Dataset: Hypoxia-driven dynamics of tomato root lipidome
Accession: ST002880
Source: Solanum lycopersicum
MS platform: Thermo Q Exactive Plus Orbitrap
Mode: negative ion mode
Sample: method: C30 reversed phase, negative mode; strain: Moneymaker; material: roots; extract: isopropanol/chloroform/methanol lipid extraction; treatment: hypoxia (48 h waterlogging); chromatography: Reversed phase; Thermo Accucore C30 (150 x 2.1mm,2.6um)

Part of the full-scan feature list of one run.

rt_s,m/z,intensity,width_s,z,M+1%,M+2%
799,519.3303,5.5e4,11,-,-,-
800,112.9460,1.2e5,24,-,-,-
800,173.9254,9.5e4,42,-,-,-
800,664.4773,8.2e4,13,1,44,-
802,596.4901,2.0e5,16,1,38,-
802,710.4660,1.9e5,11,1,46,-
802,113.0240,1.0e5,6,-,-,-
802,193.9310,5.5e4,13,-,-,-
807,835.5584,1.3e5,11,1,46,-
807,824.5460,7.5e4,16,-,-,-
808,859.5346,3.9e5,11,1,55,20
810,133.9224,6.2e5,16,-,-,-
810,756.5630,1.7e5,11,1,46,-
810,116.9689,6.3e4,59,-,-,-
812,114.9327,5.4e5,51,-,-,-
812,973.6107,4.4e5,13,1,60,19
812,798.5293,2.2e5,13,1,65,-
812,115.9149,1.2e5,24,-,-,-
812,158.9103,1.2e5,43,-,-,-
812,144.9162,5.7e4,18,-,-,-
813,776.5451,2.9e5,14,1,51,-
813,117.9238,1.7e5,27,-,-,-
813,112.9449,1.6e5,24,-,-,-
813,680.4876,1.1e5,13,1,31,-
813,115.9405,8.3e4,24,-,-,-
815,102.9306,1.8e5,37,-,-,-
815,136.8905,1.8e5,19,-,-,-
815,158.9812,1.3e5,40,-,-,-
815,721.5037,7.4e4,19,-,-,-
816,683.4661,3.6e5,24,1,39,12
816,130.9277,2.9e5,10,-,-,-
816,739.5408,2.4e5,11,-,-,-
816,333.8561,1.2e5,18,-,-,-
816,330.8570,1.1e5,21,-,-,-
816,840.4712,5.9e4,16,-,-,-
818,772.5139,3.3e5,14,1,44,17
818,158.9086,1.3e5,18,-,-,-
818,115.8780,1.1e5,32,-,-,-
818,439.2522,8.3e4,10,1,44,-
818,737.5473,8.3e4,6,-,-,-
818,335.8561,7.8e4,19,-,-,-
818,242.9057,7.7e4,16,-,-,-
818,781.5474,7.6e4,8,1,51,-
818,116.8858,7.6e4,19,-,-,-
818,144.9286,6.5e4,16,-,-,-
818,157.9834,5.7e4,29,-,-,-
820,793.5149,2.2e5,10,1,45,-
820,158.9816,1.7e5,11,-,-,-
820,764.5231,1.6e5,13,1,51,-
820,115.9237,1.5e5,26,-,-,-
820,115.8793,1.4e5,24,-,-,-
820,786.5730,1.3e5,14,1,42,-
820,116.9315,9.3e4,22,-,-,-
820,159.0412,9.0e4,11,-,-,-
820,119.9230,8.9e4,21,-,-,-
820,484.2498,8.9e4,13,-,-,-
820,116.9307,7.5e4,24,-,-,-
820,483.1959,7.4e4,21,-,-,-
820,135.8936,7.0e4,21,-,-,-
820,146.9379,6.6e4,22,-,-,-
820,645.1815,5.5e4,18,-,-,-
821,134.9206,1.9e5,24,-,-,-
821,115.9228,1.1e5,28,-,-,-
821,274.8960,1.1e5,19,-,-,-
821,176.9125,1.1e5,14,-,-,-
821,228.9055,9.6e4,24,-,-,-
821,101.9400,9.0e4,35,-,-,-
821,214.9088,7.3e4,16,-,-,-
821,144.9280,7.0e4,26,-,-,-
823,259.9007,4.7e5,19,-,-,-
823,145.9301,4.1e5,26,-,-,-
823,303.8986,2.2e5,19,1,27,-
823,784.5138,2.0e5,11,1,47,-
823,118.9351,1.6e5,41,-,-,-
823,653.5116,1.3e5,14,1,43,-
823,341.8574,1.3e5,29,-,-,-
823,334.8548,1.1e5,19,-,-,-
823,709.4819,1.0e5,24,-,-,-
823,210.9159,1.0e5,21,-,-,-
823,134.9265,9.8e4,21,-,-,-
823,157.9000,9.2e4,22,-,-,-
823,629.1272,8.0e4,18,1,53,-
823,202.8568,6.7e4,19,-,-,-
823,261.9143,6.5e4,26,-,-,-
823,144.8656,6.4e4,29,-,-,-
824,114.9328,6.4e5,16,-,-,-
824,134.8934,5.5e5,21,-,-,-
824,100.9246,5.2e5,26,-,-,-
824,189.9204,4.5e5,26,-,-,-
824,199.8504,3.5e5,19,-,-,-
824,130.9278,3.3e5,11,-,-,-
824,160.9174,2.3e5,21,-,-,-
824,131.9144,2.3e5,35,-,-,-
824,256.9064,2.1e5,18,1,27,-
824,213.9103,2.0e5,22,-,-,-
824,115.9153,1.5e5,16,-,-,-
824,158.9676,1.4e5,21,-,-,-
824,260.8991,1.2e5,19,-,-,-
824,128.9273,1.2e5,24,-,-,-
824,198.8638,1.2e5,19,-,-,-
824,115.9160,9.9e4,8,-,-,-
824,156.8939,8.8e4,21,-,-,-
824,159.8929,8.0e4,43,-,-,-
824,407.1689,7.7e4,32,-,-,-
824,127.0388,7.4e4,72,-,-,-
824,751.5642,6.7e4,13,-,-,-
824,228.8535,6.5e4,16,-,-,-
824,190.9205,5.6e4,26,-,-,-
826,142.9279,5.5e5,35,-,-,-
826,226.9782,2.7e5,19,-,-,-
826,201.8585,2.6e5,19,-,-,-
826,113.0230,2.2e5,32,-,-,-
826,336.8558,1.6e5,19,-,-,-
826,101.9227,1.6e5,22,-,-,-
826,162.8925,1.4e5,40,-,-,-
826,115.9594,1.3e5,26,-,-,-
826,159.0390,1.3e5,26,-,-,-
826,417.8760,1.1e5,16,-,-,-
826,437.2058,1.0e5,29,-,-,-
826,160.9901,9.3e4,34,-,-,-
826,160.9345,9.1e4,24,-,-,-
826,116.9679,7.8e4,13,-,-,-
826,338.8577,7.8e4,18,-,-,-
826,159.9817,7.3e4,29,-,-,-
826,332.8554,7.1e4,16,-,-,-
826,116.9230,6.6e4,24,-,-,-
826,144.9795,6.3e4,40,-,-,-
826,340.8597,6.1e4,35,-,-,-
826,583.1367,6.1e4,13,-,-,-
826,307.9045,5.5e4,22,-,-,-
828,643.1788,3.1e5,35,1,47,-
828,597.1890,1.5e5,38,1,44,-
828,342.8550,1.4e5,26,-,-,-
828,180.9726,7.2e4,31,-,-,-
828,158.9833,7.1e4,21,-,-,-
828,733.5023,5.7e4,13,1,49,-
829,764.5460,2.5e5,14,1,41,-
829,475.3795,7.5e4,17,-,-,-
829,774.5732,7.2e4,17,1,50,-
831,551.1988,9.1e4,14,1,25,-
831,248.9605,6.2e4,10,-,-,-
836,916.5391,5.5e4,17,-,-,-
837,756.5189,1.3e5,18,1,48,18
838,127.0388,6.0e4,16,-,-,-
839,743.5430,5.9e4,3,1,30,-
841,951.4901,1.2e5,16,1,55,-
841,592.4353,8.0e4,16,1,45,-
841,950.4908,6.3e4,17,-,-,-
845,770.5352,1.2e5,9,1,31,-
845,891.5451,1.2e5,7,1,47,-
847,937.5344,6.8e4,7,1,73,-
848,113.0232,1.5e5,7,-,-,-
848,145.9300,1.2e5,8,-,-,-
848,106.8476,7.4e4,9,-,-,-
848,797.5424,5.8e4,12,-,-,-
850,743.4876,9.1e4,11,1,49,-
853,835.5347,3.3e5,11,1,52,20
853,717.4721,2.4e5,23,1,45,-
853,675.4642,6.8e4,14,-,-,-
854,790.5611,3.3e5,14,1,49,18
854,112.9461,1.4e5,17,-,-,-
854,840.5763,1.2e5,11,1,52,-
854,696.4703,5.8e4,21,-,-,-
856,397.3689,4.0e5,13,1,30,-
856,529.5315,2.3e5,14,1,32,-
856,112.9808,1.5e5,26,-,-,-
856,565.5100,1.4e5,14,1,38,26
856,592.5291,8.7e4,14,-,-,-
857,642.5202,1.6e5,14,-,-,-
857,812.5455,1.6e5,14,1,61,-
857,687.5223,1.4e5,16,-,-,-
857,112.9977,5.6e4,21,-,-,-
857,144.9587,5.5e4,30,-,-,-
859,133.9224,5.2e5,18,-,-,-
859,146.9224,3.4e5,52,1,4,-
859,112.9801,1.5e5,25,-,-,-
859,600.5215,1.4e5,14,1,38,-
859,688.5127,1.4e5,11,-,-,-
859,987.6254,1.2e5,14,1,64,-
859,158.9675,1.0e5,26,-,-,-
859,115.9233,7.5e4,24,-,-,-
859,340.8597,5.5e4,17,-,-,-
861,118.9229,4.9e5,14,-,-,-
861,697.4819,2.5e5,16,1,42,-
861,130.9278,2.5e5,28,-,-,-
861,673.4727,1.8e5,23,-,-,-
861,160.9174,1.4e5,18,-,-,-
861,102.9306,1.3e5,28,-,-,-
861,786.5721,1.0e5,13,1,51,-
861,723.5094,9.4e4,17,-,-,-
861,437.2059,7.9e4,17,-,-,-
861,115.8779,7.4e4,24,-,-,-
861,127.0388,7.2e4,51,-,-,-
861,669.4508,7.0e4,25,-,-,-
861,146.9379,6.4e4,11,-,-,-
862,258.9009,6.5e5,10,-,-,-
862,200.8583,3.6e5,10,-,-,-
862,134.8934,3.4e5,25,-,-,-
862,100.9245,3.0e5,19,1,7,-
862,580.4950,1.6e5,13,1,38,-
862,131.9144,1.5e5,33,1,14,-
862,259.9008,1.4e5,10,-,-,-
862,226.9781,1.4e5,10,-,-,-
862,341.8574,1.2e5,17,-,-,-
862,796.5986,1.1e5,14,-,-,-
862,201.8585,9.9e4,8,-,-,-
862,342.8549,9.7e4,17,-,-,-
862,158.9105,9.6e4,16,-,-,-
862,213.9104,9.4e4,14,-,-,-
862,145.9257,8.8e4,28,-,-,-
862,303.8988,8.2e4,10,-,-,-
862,336.8558,8.0e4,8,-,-,-
862,256.9063,6.5e4,10,-,-,-
862,116.9315,6.0e4,16,-,-,-
864,113.0232,2.2e5,20,-,-,-
864,643.1790,2.0e5,8,1,61,18
864,199.8504,1.4e5,8,-,-,-
864,159.0393,9.7e4,32,-,-,-
864,807.5301,8.2e4,14,1,65,-
864,158.9083,7.9e4,13,-,-,-
864,228.9056,7.1e4,13,-,-,-
864,648.4824,6.2e4,10,-,-,-
864,116.9680,5.7e4,71,-,-,-
864,160.9344,5.6e4,10,-,-,-
864,407.1688,5.6e4,16,-,-,-
865,136.8905,1.0e5,27,-,-,-
870,455.3745,1.4e5,12,1,26,-
870,112.9807,1.0e5,10,-,-,-
870,714.4560,9.7e4,15,1,42,-
872,676.4926,8.3e4,17,1,47,-
873,781.5732,1.4e5,17,1,57,-
876,814.4341,2.1e5,13,1,56,20
876,863.4376,1.7e5,15,1,50,23
876,854.5922,1.4e5,14,1,52,-
876,862.4390,7.7e4,17,-,-,-
876,115.9151,6.7e4,21,-,-,-
876,782.4962,6.1e4,14,1,37,-
876,157.8999,5.7e4,23,-,-,-
877,747.5187,3.5e5,15,1,43,12
877,798.5666,5.9e4,9,1,40,-
880,165.0399,1.5e5,10,-,-,-
880,313.0788,1.1e5,7,-,-,-
880,239.0596,1.1e5,10,-,-,-
881,158.9819,7.6e4,20,-,-,-
882,115.9150,6.0e4,7,-,-,-
883,778.5611,8.8e4,9,1,55,-
883,248.9603,7.3e4,14,-,-,-
884,146.9225,3.4e5,44,-,-,-
886,819.5858,1.9e5,15,1,19,-
886,551.1990,1.0e5,18,-,-,-
887,773.5344,3.6e5,14,1,52,16
888,702.5084,8.8e4,16,-,-,-
888,965.5055,6.0e4,14,1,53,-
889,112.9977,6.5e4,20,-,-,-
890,861.5503,4.5e5,14,1,48,15
892,800.5453,5.0e5,14,1,55,-
894,975.6265,5.3e5,12,1,53,19
895,112.9801,1.6e5,19,-,-,-
896,566.4792,2.4e5,10,1,38,-
896,812.5446,8.3e4,9,1,48,-
898,849.5502,2.4e5,10,1,50,16
898,987.6267,1.3e5,10,1,73,28
898,115.9150,8.6e4,15,-,-,-
898,695.4664,8.2e4,32,-,-,-
898,112.9976,6.2e4,29,-,-,-
899,697.4819,1.3e5,29,-,-,-
903,130.9277,2.7e5,8,-,-,-
903,158.9811,9.8e4,20,-,-,-
904,786.5295,3.1e5,13,1,53,14
904,708.5460,2.2e5,13,-,-,-
904,112.9803,1.9e5,26,-,-,-
904,582.5103,5.7e4,8,-,-,-
904,144.9772,5.7e4,19,-,-,-
906,112.9444,1.5e5,11,-,-,-
906,837.5742,1.2e5,10,1,52,-
906,443.3533,1.2e5,13,1,47,-
906,158.9085,1.1e5,20,-,-,-
906,116.8854,6.4e4,20,-,-,-
908,101.9323,6.3e5,16,-,-,-
908,682.5238,5.9e4,8,-,-,-
909,766.5397,4.2e5,13,1,51,15
909,226.9781,2.9e5,14,-,-,-
909,158.9810,1.5e5,22,-,-,-
909,629.1270,8.6e4,19,-,-,-
909,242.9057,8.2e4,14,-,-,-
909,731.4874,7.0e4,24,1,70,-
909,200.8507,6.8e4,18,-,-,-
911,114.9327,6.0e5,47,-,-,-
911,142.9278,5.6e5,22,-,-,-
911,685.4817,5.2e5,27,1,43,13
911,134.8934,5.1e5,21,-,-,-
911,259.9007,3.6e5,19,1,8,-
911,201.8584,2.5e5,21,-,-,-
911,256.9063,1.9e5,19,-,-,-
911,336.8557,1.8e5,29,-,-,-
911,115.9150,1.6e5,26,-,-,-
911,101.9227,1.3e5,57,-,-,-
911,274.8960,1.2e5,16,-,-,-
911,334.8549,1.1e5,18,-,-,-
911,260.8991,1.1e5,16,-,-,-
911,198.8637,9.0e4,21,-,-,-
911,799.5583,7.8e4,11,-,-,-
911,335.8561,7.8e4,21,-,-,-
911,144.9154,7.7e4,6,-,-,-
911,135.8936,7.0e4,35,-,-,-
911,711.4974,6.1e4,21,-,-,-
912,130.9277,3.9e5,8,-,-,-
912,134.9206,2.4e5,42,-,-,-
912,115.9593,1.4e5,13,-,-,-
912,159.0389,1.3e5,27,-,-,-
912,116.9237,1.1e5,29,-,-,-
912,551.1986,1.1e5,11,-,-,-
912,333.8559,1.0e5,22,-,-,-
912,330.8570,1.0e5,24,-,-,-
912,116.9685,8.6e4,37,-,-,-
912,332.8554,5.5e4,24,-,-,-
914,100.9245,4.4e5,35,-,-,-
914,483.1957,7.3e4,27,1,35,-
914,144.9165,6.5e4,6,-,-,-
916,112.9456,1.7e5,25,-,-,-
916,158.9675,1.4e5,38,-,-,-
916,158.9098,1.3e5,42,-,-,-
916,447.3846,1.2e5,11,-,-,-
916,115.8791,1.2e5,46,-,-,-
916,116.8864,7.8e4,37,-,-,-
916,111.0074,5.5e4,33,-,-,-
917,643.1787,4.6e5,22,1,44,16
917,158.9814,1.2e5,45,-,-,-
917,878.4545,6.4e4,14,-,-,-
917,630.1289,5.5e4,14,-,-,-
919,130.9277,2.6e5,14,-,-,-
920,812.5810,8.8e4,16,1,41,-
920,519.4056,8.7e4,11,-,-,-
922,146.9221,3.2e5,24,-,-,-
922,773.5344,1.4e5,16,1,51,-
922,877.4535,8.8e4,14,-,-,-
922,828.4492,6.3e4,18,-,-,-
922,876.4542,5.8e4,11,-,-,-
924,728.4569,5.7e4,10,-,-,-
925,778.5608,1.7e5,13,1,49,-
925,157.9000,1.1e5,40,-,-,-
927,702.5084,5.6e5,14,1,42,12
927,567.3824,3.3e5,11,1,30,33
927,951.5128,1.1e5,13,1,89,43
927,112.9971,5.6e4,26,-,-,-
928,133.9224,6.7e5,6,-,-,-
928,136.8904,1.7e5,35,-,-,-
930,115.9153,1.2e5,29,-,-,-
930,766.5399,9.5e4,11,1,42,-
930,417.8760,8.8e4,14,-,-,-
930,338.8578,8.1e4,10,-,-,-
930,274.8958,7.9e4,10,-,-,-
930,937.6108,7.3e4,10,1,61,-
930,954.6589,7.1e4,13,1,64,-
930,784.5504,7.1e4,10,1,66,-
930,242.9057,6.2e4,11,-,-,-
932,761.5342,2.6e5,11,1,39,15
932,582.5108,8.6e4,13,1,43,-
932,116.9238,8.4e4,11,-,-,-
933,799.5581,3.2e5,13,1,48,14
933,127.0388,6.8e4,59,-,-,-
935,754.5396,4.8e5,13,1,48,13
936,146.9220,3.2e5,24,-,-,-
936,523.3560,1.3e5,13,1,30,26
936,206.9722,7.2e4,146,-,-,-
938,113.9876,5.9e5,96,-,-,-
938,842.5920,4.7e5,13,1,47,12
938,431.3529,1.3e5,10,1,27,-
940,112.9455,1.8e5,24,-,-,-
940,180.9726,9.7e4,70,-,-,-
940,521.4364,5.5e4,14,-,-,-
941,787.5505,8.6e4,16,-,-,-
943,601.3435,3.9e5,13,1,41,56
943,597.1889,2.2e5,60,-,-,-
943,788.5467,1.2e5,16,1,44,-
943,715.3361,9.5e4,11,1,41,105
943,814.5608,9.3e4,11,1,55,-
944,963.6267,2.6e5,14,1,63,20
944,112.9459,1.7e5,18,-,-,-
946,825.5741,2.4e5,11,1,48,16
948,587.4684,5.6e5,13,1,42,11
948,115.9604,1.4e5,29,-,-,-
948,112.9978,7.5e4,22,-,-,-
949,134.9265,8.8e4,32,-,-,-
951,130.9277,3.4e5,10,-,-,-
951,112.9803,2.0e5,66,-,-,-
951,158.9674,1.4e5,29,-,-,-
951,115.8795,1.4e5,13,-,-,-
951,158.9103,1.2e5,13,-,-,-
951,144.9161,8.0e4,24,-,-,-
951,583.1367,7.6e4,43,-,-,-
951,100.9287,6.2e4,30,-,-,-
952,226.9781,3.7e5,43,-,-,-
952,579.2996,1.2e5,14,1,47,-
952,479.3743,1.0e5,16,-,-,-
952,116.9229,7.7e4,35,-,-,-
952,158.8921,6.0e4,19,-,-,-
954,533.2942,7.0e4,14,-,-,-
954,389.3779,6.9e4,11,-,-,-
954,144.9282,6.2e4,16,-,-,-
